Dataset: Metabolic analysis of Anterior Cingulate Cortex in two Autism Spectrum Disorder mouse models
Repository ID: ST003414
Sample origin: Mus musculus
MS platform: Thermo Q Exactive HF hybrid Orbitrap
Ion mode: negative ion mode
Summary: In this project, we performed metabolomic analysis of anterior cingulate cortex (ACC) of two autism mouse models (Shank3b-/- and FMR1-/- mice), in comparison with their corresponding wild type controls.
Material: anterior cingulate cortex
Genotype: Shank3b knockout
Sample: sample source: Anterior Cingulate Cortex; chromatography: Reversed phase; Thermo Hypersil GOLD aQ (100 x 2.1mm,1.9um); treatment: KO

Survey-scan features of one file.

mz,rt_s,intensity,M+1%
115.944,630,3.0e5,-
116.951,630,1.8e5,-
115.916,630,1.5e5,-
116.931,632,3.4e5,-
301.160,632,3.7e5,15
235.911,632,1.3e5,-
115.944,633,3.0e5,-
115.898,634,2.9e5,-
115.916,634,1.4e5,-
243.161,637,6.7e5,15
235.906,637,1.1e5,-
115.923,637,3.3e5,-
160.939,637,2.3e5,-
116.931,637,2.0e5,-
115.944,638,3.0e5,-
201.150,638,2.0e5,-
115.916,639,1.9e5,-
115.898,640,2.9e5,-
115.899,641,2.9e5,-
116.906,641,1.7e5,-
173.119,641,2.1e5,-
115.917,643,1.6e5,-
115.898,643,2.9e5,-
115.944,644,3.1e5,-
116.952,644,1.9e5,-
236.040,644,1.3e5,-
255.070,645,1.7e5,-
141.093,645,1.6e5,-
115.899,646,3.3e5,-
236.076,647,2.0e5,-
318.079,647,1.6e5,-
353.015,647,1.4e5,-
413.036,647,1.4e5,-
160.939,647,2.4e5,14
185.119,649,1.5e5,-
388.258,649,1.6e5,-
115.943,650,2.9e5,-
259.109,650,1.5e5,-
213.150,650,1.8e5,-
115.924,652,3.0e5,-
116.932,652,1.9e5,-
223.029,652,3.2e5,-
115.898,654,3.2e5,-
115.916,654,1.7e5,-
202.091,654,6.1e5,11
115.899,655,3.0e5,-
116.907,655,1.6e5,-
236.097,655,2.7e5,-
116.953,655,1.9e5,-
177.093,656,4.6e5,15
115.898,656,3.3e5,12
116.906,656,1.9e5,-
235.911,656,1.1e5,-
160.898,656,1.1e5,-
115.943,657,3.3e5,13
193.088,657,1.4e5,-
115.944,658,3.3e5,-
325.203,658,2.2e5,-
116.932,658,1.9e5,-
115.916,659,1.8e5,-
232.935,659,1.4e5,-
115.899,661,3.0e5,-
116.905,662,1.9e5,-
236.079,662,1.6e5,-
115.916,662,1.7e5,-
188.112,662,1.3e5,-
160.973,662,1.1e5,-
115.943,663,3.3e5,-
367.213,663,1.9e5,-
116.951,663,2.0e5,-
115.924,664,3.7e5,-
222.078,665,2.1e5,-
228.876,665,1.1e5,-
115.944,666,3.2e5,-
403.214,666,1.6e5,-
1371.375,666,1.1e5,126
115.917,666,1.9e5,-
115.943,666,3.3e5,13
173.119,667,1.4e5,-
353.234,669,3.5e5,23
315.176,670,6.8e5,16
115.900,670,2.6e5,-
116.953,670,1.6e5,-
115.917,671,1.9e5,-
116.932,671,2.6e5,-
115.898,673,3.3e5,-
225.125,673,1.2e5,-
369.229,673,7.9e5,23
299.027,673,1.3e5,-
115.916,674,2.0e5,-
212.076,674,6.2e5,11
213.150,675,1.4e5,-
236.039,675,1.2e5,-
115.899,676,2.9e5,-
116.907,676,1.7e5,-
160.974,676,1.1e5,-
323.235,677,1.4e5,-
116.952,677,1.9e5,-
383.256,677,1.5e5,-
115.944,677,3.3e5,-
1069.196,678,1.5e5,147
315.197,678,4.6e5,26
333.208,678,5.4e5,21
257.177,678,2.3e5,-
641.315,678,1.2e5,-
160.939,679,2.4e5,-
283.192,679,1.4e5,-
115.943,680,3.2e5,12
215.166,681,3.4e5,14
329.234,681,4.8e5,19
207.140,682,1.2e5,-
115.898,683,3.4e5,-
116.906,683,2.0e5,-
115.916,683,1.8e5,-
993.953,686,1.2e5,-
256.193,686,1.6e5,-
115.944,686,3.2e5,-
116.932,686,2.3e5,-
116.952,686,1.9e5,-
705.300,687,1.2e5,-
233.119,687,9.7e5,18
271.207,687,3.0e5,25
251.130,687,1.8e5,-
115.916,687,1.8e5,-
189.129,687,4.8e5,15
451.144,687,1.5e5,29
269.177,687,1.1e5,-
116.953,689,1.4e5,-
386.256,690,1.7e5,30
383.245,690,3.1e5,21
269.086,690,2.5e5,-
227.166,690,1.7e5,-
115.916,690,1.6e5,-
388.272,691,2.9e5,25
236.039,691,1.1e5,-
115.899,692,3.3e5,-
213.150,692,1.3e5,-
240.161,694,6.7e5,-
115.899,694,3.1e5,-
116.907,694,1.8e5,-
1122.175,694,1.2e5,-
187.134,694,4.5e5,10
1402.969,695,2.1e5,95
1122.374,695,1.2e5,-
115.917,695,1.4e5,-
1402.720,696,2.1e5,143
115.898,696,3.4e5,-
116.906,696,2.0e5,-
160.899,696,1.2e5,-
115.943,697,3.4e5,-
251.166,697,3.3e5,17
287.224,697,1.4e5,-
1444.932,698,1.3e5,-
160.939,698,2.6e5,-
231.939,698,2.4e5,-
370.071,698,2.3e5,48
323.154,698,1.2e5,-
115.916,699,1.8e5,-
155.108,699,1.4e5,-
1444.730,699,1.5e5,-
199.135,699,1.6e5,-
116.907,699,1.8e5,-
241.145,700,3.4e5,17
115.944,700,3.2e5,-
1445.134,700,1.3e5,-
160.973,700,1.2e5,-
115.923,701,4.2e5,-
115.898,701,3.1e5,-
116.931,701,2.5e5,-
593.132,701,2.2e5,38
116.905,701,1.8e5,-
329.191,702,6.6e5,19
115.924,703,4.2e5,-
116.932,703,2.3e5,-
339.230,705,2.7e5,22
115.899,705,3.2e5,-
115.916,705,1.8e5,-
116.906,705,1.8e5,-
332.043,705,1.2e5,-
305.083,705,1.1e5,-
115.944,706,3.4e5,-
445.188,709,3.5e5,28
201.150,709,1.6e5,-
115.923,709,3.6e5,-
191.072,709,2.5e5,-
116.931,709,2.2e5,-
223.020,709,1.6e5,-
229.943,709,9.1e5,-
115.900,710,3.0e5,-
116.907,710,1.7e5,-
220.148,711,4.5e5,-
221.155,711,9.8e5,18
351.219,711,9.1e5,24
393.102,711,2.3e5,30
213.150,712,1.4e5,-
190.075,712,1.7e5,-
239.130,713,5.2e5,13
195.140,713,5.0e5,14
271.192,713,2.1e5,-
116.953,714,1.7e5,-
